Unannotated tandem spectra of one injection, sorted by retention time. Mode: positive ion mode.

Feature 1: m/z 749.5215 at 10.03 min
mz,INTENSITY
184.0543,0.425
185.0569,0.052
313.2631,0.050
383.3604,0.048
428.3677,0.039
493.2692,0.086
496.3043,0.040
497.3085,0.171
498.3365,0.048
579.4399,0.044
581.4521,0.034
612.4965,0.366
613.5042,0.078
614.5023,0.037
746.5859,0.076
747.5145,0.091
747.6097,0.036
749.5219,1.000

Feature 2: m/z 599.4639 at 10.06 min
mz,INTENSITY
341.1984,0.082
343.2146,0.151
344.2172,0.037
596.4370,0.255
597.4466,0.557
599.4634,1.000

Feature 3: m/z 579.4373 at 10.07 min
mz,INTENSITY
107.0590,0.028
119.0602,0.021
131.0616,0.021
133.0769,0.023
147.0953,0.026
159.0940,0.039
161.1121,0.021
185.1140,0.020
267.1974,0.040
321.1709,0.026
323.1863,0.208
324.1923,0.044
325.2033,0.258
326.2079,0.049
327.1831,0.052
327.2139,0.025
577.4211,0.256
579.4370,1.000

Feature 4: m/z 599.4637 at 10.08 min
mz,INTENSITY
341.1990,0.108
343.2154,0.105
596.4354,1.000
597.4470,0.850
599.4625,0.599

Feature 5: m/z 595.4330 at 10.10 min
mz,INTENSITY
107.0606,0.006
135.0935,0.008
193.1057,0.005
337.1679,0.036
338.1715,0.009
339.1830,0.041
340.1844,0.009
341.2008,0.038
342.2007,0.007
343.2159,0.011
577.4188,0.005
592.4457,0.021
592.6749,0.009
593.4459,0.033
593.6790,0.007
595.4329,1.000

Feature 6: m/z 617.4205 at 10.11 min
mz,INTENSITY
151.0540,0.155
163.0540,0.285
165.0704,0.323
177.0701,0.237
203.0895,0.210
273.1724,0.203
283.1563,0.156
301.1689,0.380
333.1966,1.000
334.1988,0.193
393.9633,0.135
455.9819,0.154
475.9883,0.160
477.9847,0.333
540.0047,0.681
558.0165,0.143
614.4782,0.166
615.4620,0.393

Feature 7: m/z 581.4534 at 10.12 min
mz,INTENSITY
107.0592,0.181
133.0777,0.062
147.0942,0.046
159.0959,0.066
173.1125,0.044
267.1974,0.058
325.2035,1.000
326.2068,0.226
578.4430,0.054
579.4377,0.254
581.4518,0.643

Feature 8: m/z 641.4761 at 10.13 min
mz,INTENSITY
264.2560,0.038
325.2042,0.113
326.2066,0.039
341.2368,0.076
357.2316,0.222
358.2362,0.061
383.2112,0.065
385.2271,0.505
386.2314,0.111
500.4780,0.041
520.5087,0.054
579.4345,0.058
581.4526,0.281
582.4543,0.122
583.4689,0.057
638.4568,0.039
639.4598,0.202
641.4766,1.000

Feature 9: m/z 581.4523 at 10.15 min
mz,INTENSITY
107.0597,0.043
323.1872,0.137
325.2036,0.295
326.2071,0.110
578.4450,0.173
579.4367,1.000
581.4510,0.634

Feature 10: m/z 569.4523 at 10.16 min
mz,INTENSITY
95.0573,0.017
123.0163,0.009
135.0933,0.009
173.1151,0.008
187.0182,0.065
282.2680,0.007
311.1872,0.012
313.1635,0.011
313.2039,0.130
314.2041,0.022
315.1846,0.007
315.2097,0.008
566.4227,0.017
566.6199,0.008
567.3000,0.008
567.4042,0.038
567.4344,0.053
569.4525,1.000

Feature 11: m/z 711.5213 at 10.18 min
mz,INTENSITY
151.0531,0.078
163.0553,0.098
165.0707,0.199
177.0712,0.104
191.0884,0.069
203.0902,0.122
205.1045,0.059
273.1718,0.095
283.1574,0.104
301.1683,0.290
302.1716,0.063
333.1967,1.000
334.2001,0.204
379.3142,0.054

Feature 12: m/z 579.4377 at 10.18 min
mz,INTENSITY
107.0598,0.020
109.0752,0.008
121.0768,0.010
133.0780,0.011
145.0785,0.010
159.0942,0.010
185.1148,0.010
267.1971,0.010
321.1706,0.023
323.1874,0.117
324.1913,0.039
325.2029,0.167
326.2075,0.026
327.1838,0.013
327.2204,0.015
576.4934,0.019
577.4278,0.099
579.4377,1.000

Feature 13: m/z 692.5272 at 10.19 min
mz,INTENSITY
277.1992,0.013
374.2943,0.156
375.2979,0.033
376.3110,0.015
438.2971,0.314
439.2998,0.096
440.2926,0.023
557.4888,0.015
628.5274,0.263
629.5311,0.132
630.5396,0.037
689.4916,0.031
690.5374,0.033
692.5273,1.000

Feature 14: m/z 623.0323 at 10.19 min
mz,INTENSITY
289.9301,0.039
331.9457,0.082
339.1848,0.067
351.9509,0.077
369.1950,0.104
393.9626,0.163
413.9715,0.091
415.9674,0.102
455.9825,0.179
457.9835,0.042
475.9897,0.198
477.9845,0.290
540.0039,0.880
541.0053,0.093
558.0143,0.284
558.4825,0.057
621.4496,0.090
623.0319,1.000

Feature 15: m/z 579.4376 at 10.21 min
mz,INTENSITY
95.0208,0.007
107.0592,0.005
119.0603,0.006
321.1719,0.006
323.1882,0.077
324.1921,0.014
325.2031,0.047
326.2072,0.006
576.4409,0.005
577.4249,0.028
577.4771,0.010
579.4376,1.000

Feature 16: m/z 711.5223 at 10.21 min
mz,INTENSITY
151.0531,0.066
163.0548,0.086
165.0700,0.182
177.0717,0.065
191.0877,0.047
203.0896,0.110
205.1064,0.046
273.1714,0.096
283.1569,0.109
301.1687,0.267
302.1730,0.062
333.1966,1.000
334.2003,0.221
379.3128,0.047

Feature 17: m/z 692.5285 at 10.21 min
mz,INTENSITY
152.0451,0.024
293.1292,0.022
374.2961,0.141
375.2982,0.025
438.2967,0.302
439.3010,0.083
440.2998,0.030
558.4839,0.137
559.4879,0.059
579.4349,0.029
623.4682,0.019
628.5253,0.312
629.5325,0.096
630.5370,0.039
677.5154,0.019
689.5203,0.155
690.5375,0.116
692.5272,1.000

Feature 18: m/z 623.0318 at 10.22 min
mz,INTENSITY
289.9312,0.076
331.9457,0.083
351.9498,0.059
367.2162,0.117
393.9641,0.172
413.9704,0.093
415.9669,0.086
455.9829,0.163
457.9802,0.066
475.9923,0.167
477.9845,0.328
540.0048,0.796
541.0095,0.093
558.0158,0.229
558.4828,0.255
559.4862,0.084
621.4475,0.087
623.0322,1.000

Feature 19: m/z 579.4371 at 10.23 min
mz,INTENSITY
321.1715,0.011
323.1884,0.055
324.1910,0.010
325.2020,0.010
577.4223,0.021
579.4371,1.000

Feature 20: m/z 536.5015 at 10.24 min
mz,INTENSITY
250.2385,0.080
262.2391,1.000
263.2426,0.223
280.2504,0.179

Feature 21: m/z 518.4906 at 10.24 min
mz,INTENSITY
250.2378,0.092
256.2516,0.045
262.2391,1.000
263.2428,0.198
280.2514,0.190

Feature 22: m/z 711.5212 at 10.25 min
mz,INTENSITY
151.0553,0.078
163.0542,0.121
165.0705,0.205
177.0713,0.093
191.0891,0.061
203.0898,0.091
273.1729,0.097
283.1569,0.124
301.1685,0.235
302.1749,0.045
333.1961,1.000
334.1989,0.225
579.4336,0.080

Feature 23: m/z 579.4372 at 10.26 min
mz,INTENSITY
159.0951,0.007
323.1882,0.151
324.1922,0.036
325.2036,0.021
577.4257,0.016
579.4370,1.000

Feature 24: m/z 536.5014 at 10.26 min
mz,INTENSITY
250.2392,0.073
262.2397,1.000
263.2429,0.245
280.2507,0.158
281.2552,0.040

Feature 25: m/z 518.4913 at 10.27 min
mz,INTENSITY
94.0392,0.069
121.0782,0.080
133.0798,0.045
135.0981,0.041
147.0956,0.042
193.1808,0.051
250.2414,0.077
256.2512,0.100
261.1700,0.115
262.2390,1.000
263.2410,0.190
264.2516,0.044
280.2514,0.241
281.2579,0.063
500.4776,0.062
515.3546,0.127
516.4012,0.048
516.4455,0.045

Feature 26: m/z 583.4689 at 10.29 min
mz,INTENSITY
121.0760,0.013
323.1866,0.037
324.1904,0.049
325.2034,0.065
326.2058,0.012
327.2185,0.058
328.2231,0.016
580.4406,0.174
581.4514,0.282
583.4686,1.000

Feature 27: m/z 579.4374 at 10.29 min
mz,INTENSITY
119.0610,0.015
121.0764,0.014
151.0900,0.014
175.0911,0.014
321.1731,0.017
323.1875,0.320
324.1918,0.055
325.2036,0.105
326.2072,0.014
327.2189,0.039
577.4222,0.075
579.4370,1.000

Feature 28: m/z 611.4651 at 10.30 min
mz,INTENSITY
355.2152,1.000
356.2191,0.250
357.2266,0.076
608.6687,0.048
609.4477,0.163
611.4631,0.431

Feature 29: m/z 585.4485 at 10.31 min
mz,INTENSITY
327.2207,0.025
582.4556,0.043
583.4676,0.266
585.4478,1.000

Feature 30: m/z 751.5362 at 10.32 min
mz,INTENSITY
184.0548,0.013
203.0354,0.011
311.2541,0.009
313.2620,0.022
314.2680,0.009
361.2657,0.045
362.2686,0.012
392.2863,0.017
475.3221,0.010
495.2897,0.064
496.2981,0.024
497.3051,0.170
498.3108,0.050
499.3133,0.010
581.4536,0.013
614.5109,0.008
749.5651,0.016
751.5352,1.000

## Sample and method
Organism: Sarcophyton glaucum
Acquired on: maXis
This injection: method: C18 reverse phase, ESI positive, maXis; extract: dichloromethane-methanol (1:1); latitude and longitude as deposited: 6.98 N, 134.22 E; material: soft coral tissue, dried; genotype: clade F
Project: Sarcophyton coral samples from Palau
Tags: coral
Repository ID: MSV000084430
